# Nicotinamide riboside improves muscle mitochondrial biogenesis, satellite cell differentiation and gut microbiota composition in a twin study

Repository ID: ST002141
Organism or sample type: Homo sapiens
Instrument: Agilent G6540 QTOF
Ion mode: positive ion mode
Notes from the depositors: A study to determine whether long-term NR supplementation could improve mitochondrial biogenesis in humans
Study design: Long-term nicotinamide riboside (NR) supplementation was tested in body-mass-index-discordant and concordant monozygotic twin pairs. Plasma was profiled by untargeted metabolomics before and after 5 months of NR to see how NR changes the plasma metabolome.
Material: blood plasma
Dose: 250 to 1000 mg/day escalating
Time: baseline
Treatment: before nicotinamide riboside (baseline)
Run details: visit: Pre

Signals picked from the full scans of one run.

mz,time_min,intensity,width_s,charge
497.424,3.61,8.9e2,73,-
409.371,3.63,8.2e2,37,-
395.356,3.65,1.2e3,69,-
226.178,3.69,8.7e2,10,-
122.095,3.72,1.0e3,39,-
428.337,3.74,9.7e2,10,-
227.154,3.75,1.1e3,8,-
453.398,3.75,8.4e2,44,-
182.985,3.77,1.8e3,42,-
336.314,3.77,1.1e3,26,-
285.298,3.77,8.4e2,21,-
227.174,3.83,1.3e3,12,-
350.325,3.85,2.6e3,10,-
377.326,3.87,1.1e3,63,-
227.168,3.88,1.1e3,7,-
226.180,3.89,1.0e3,8,-
312.324,3.89,1.0e3,15,-
382.379,3.89,1.0e3,45,-
243.288,3.90,9.6e2,15,-
308.294,3.94,1.5e3,21,-
237.169,3.94,1.0e3,16,-
322.284,3.98,9.4e2,11,-
266.223,3.99,1.4e3,9,-
311.313,3.99,9.3e2,22,-
571.460,3.99,8.2e2,28,-
239.149,4.01,1.1e3,37,-
157.133,4.01,8.5e2,10,-
227.174,4.02,1.5e3,12,-
227.155,4.02,1.1e3,11,-
336.317,4.02,8.5e2,5,-
125.107,4.03,2.7e3,29,-
251.185,4.04,1.3e3,20,-
199.130,4.06,9.5e2,15,-
143.118,4.07,1.1e3,14,-
242.222,4.07,9.0e2,23,-
147.983,4.07,8.3e2,3,-
469.393,4.09,8.3e2,24,-
212.144,4.10,1.2e3,37,-
336.317,4.12,8.4e2,9,-
708.502,4.12,8.3e2,18,-
565.566,4.12,8.2e2,9,-
226.158,4.13,8.4e2,6,-
679.512,4.14,9.2e2,16,-
377.326,4.15,9.2e2,9,-
114.055,4.15,8.1e2,34,-
210.160,4.16,8.4e2,9,-
276.195,4.17,1.1e3,20,1
237.167,4.18,9.2e2,5,-
223.153,4.19,8.6e2,15,-
129.102,4.20,1.3e3,3,-
227.155,4.23,9.0e2,6,-
300.201,4.25,8.1e2,16,-
226.160,4.28,1.0e3,27,-
309.228,4.36,1.4e3,10,-
227.173,4.37,1.0e3,5,-
337.142,4.39,1.3e3,32,-
251.185,4.39,1.3e3,24,-
227.176,4.43,1.0e3,5,-
339.345,4.45,1.4e3,27,-
224.131,4.48,1.3e3,6,-
428.334,4.50,9.3e2,7,-
239.149,4.54,9.9e2,20,-
527.438,4.59,8.4e2,4,-
308.296,4.60,1.0e3,13,-
244.191,4.66,8.4e2,21,-
168.123,4.67,1.1e3,26,-
142.097,4.69,9.7e2,20,-
336.313,4.69,8.8e2,14,-
251.185,4.70,1.7e3,15,-
212.142,4.73,9.9e2,11,-
708.505,4.74,9.2e2,51,-
105.043,4.74,8.9e2,4,-
114.055,4.74,8.3e2,5,-
173.079,4.74,8.1e2,16,-
359.125,4.76,1.0e3,4,-
707.491,4.77,1.3e3,51,-
208.134,4.78,9.0e2,4,-
382.381,4.81,1.3e3,7,-
178.123,4.81,8.3e2,3,-
210.163,4.82,9.0e2,2,-
226.162,4.82,8.1e2,6,-
527.434,4.84,8.3e2,40,-
780.634,4.86,1.1e3,41,-
143.117,4.92,1.1e3,7,-
208.134,5.00,8.5e2,10,-
222.149,5.04,1.3e3,4,-
227.174,5.09,8.6e2,6,-
59.061,5.13,9.4e2,3,-
570.457,5.15,1.4e3,40,-
405.173,5.19,1.8e3,24,-
147.984,5.19,1.3e3,20,-
483.405,5.19,8.4e2,7,-
708.516,5.23,9.0e2,6,-
444.244,5.25,1.6e3,35,1
663.459,5.26,1.3e3,6,-
178.123,5.26,1.2e3,6,-
227.174,5.27,9.4e2,14,-
208.134,5.30,1.8e3,32,-
222.113,5.30,1.1e3,12,-
512.415,5.31,1.2e3,34,-
436.341,5.33,1.1e3,29,-
400.219,5.33,1.0e3,11,-
517.393,5.33,9.1e2,17,-
239.149,5.34,9.2e2,11,-
361.146,5.35,1.1e3,11,1
152.947,5.36,8.8e2,42,-
119.090,5.37,1.1e3,20,-
382.379,5.39,1.2e3,70,-
708.509,5.41,8.8e2,15,-
136.062,5.41,8.6e2,27,-
532.296,5.44,1.3e3,16,1
339.345,5.44,1.0e3,21,-
225.130,5.44,8.7e2,9,-
516.389,5.48,1.7e3,51,-
537.252,5.48,1.0e3,9,-
195.122,5.49,3.8e3,56,-
209.136,5.49,9.0e2,9,-
194.118,5.50,1.5e4,23,-
576.322,5.53,1.1e3,21,-
488.270,5.54,1.8e3,13,-
493.225,5.54,1.6e3,10,1
167.013,5.55,3.0e3,44,-
449.200,5.58,2.6e3,9,1
255.944,5.58,9.0e2,18,-
636.343,5.59,2.0e3,5,-
518.278,5.60,9.8e2,5,-
141.066,5.60,8.5e2,22,-
118.086,5.61,1.4e4,130,-
125.986,5.61,2.5e3,24,-
474.253,5.61,9.7e2,6,-
592.317,5.62,6.8e3,4,1
548.290,5.64,1.8e4,3,1
199.129,5.64,2.2e3,3,2
553.246,5.64,2.2e3,2,1
465.193,5.64,2.1e3,4,1
90.976,5.64,1.1e3,2,-
413.266,5.64,1.1e3,6,-
609.338,5.64,1.1e3,9,-
105.042,5.64,1.1e3,4,-
220.935,5.64,8.9e2,5,-
209.138,5.64,8.2e2,16,-
504.263,5.65,2.6e4,2,1
416.211,5.65,2.5e4,2,1
460.238,5.65,1.7e4,3,1
224.128,5.65,1.1e4,4,1
372.186,5.65,9.5e3,10,1
64.016,5.65,7.4e3,3,-
509.218,5.65,4.2e3,2,1
160.181,5.65,1.8e3,4,-
226.952,5.65,1.5e3,2,-
212.146,5.65,9.7e2,16,-
173.079,5.65,9.4e2,11,-
158.964,5.65,9.3e2,5,-
356.907,5.65,8.6e2,6,-
157.170,5.66,1.3e3,29,-
192.139,5.67,8.4e3,241,-
421.168,5.67,5.6e3,5,1
56.049,5.67,1.7e3,6,-
138.058,5.67,1.1e3,26,-
364.341,5.67,1.0e3,65,-
122.081,5.68,1.3e5,8,1
377.142,5.68,7.6e3,6,1
333.116,5.68,3.8e3,9,-
223.130,5.68,1.9e3,2,-
784.526,5.68,1.0e3,7,1
168.123,5.70,1.5e3,48,-
328.160,5.71,2.2e3,19,1
90.055,5.71,9.8e2,4,-
312.238,5.71,9.4e2,18,-
104.071,5.72,7.4e3,8,1
239.149,5.72,1.3e3,20,-
295.212,5.73,2.3e3,47,-
136.062,5.73,9.1e2,16,-
540.444,5.73,8.6e2,10,-
251.186,5.75,2.4e3,56,-
223.154,5.75,1.5e3,37,-
326.253,5.76,8.3e2,24,-
604.384,5.77,2.3e3,51,1
309.227,5.77,2.1e3,56,-
228.196,5.79,2.0e3,70,-
517.393,5.79,1.0e3,9,-
193.142,5.80,2.4e3,112,-
281.197,5.80,1.1e3,36,-
244.191,5.80,9.0e2,13,-
237.170,5.81,2.4e3,49,-
129.102,5.82,9.6e2,21,-
159.123,5.83,8.5e2,6,-
169.098,5.91,8.9e2,23,-
136.112,5.92,8.8e2,20,-
516.389,5.93,1.9e3,52,-
212.145,5.93,8.3e2,5,-
155.082,5.98,1.1e3,7,-
92.933,6.01,1.3e3,23,-
256.264,6.01,1.2e3,10,-
350.326,6.02,1.4e3,73,-
208.134,6.03,1.2e3,9,-
225.132,6.03,9.1e2,37,-
421.167,6.04,9.6e2,12,-
546.488,6.05,6.1e3,135,-
754.619,6.06,8.6e2,38,-
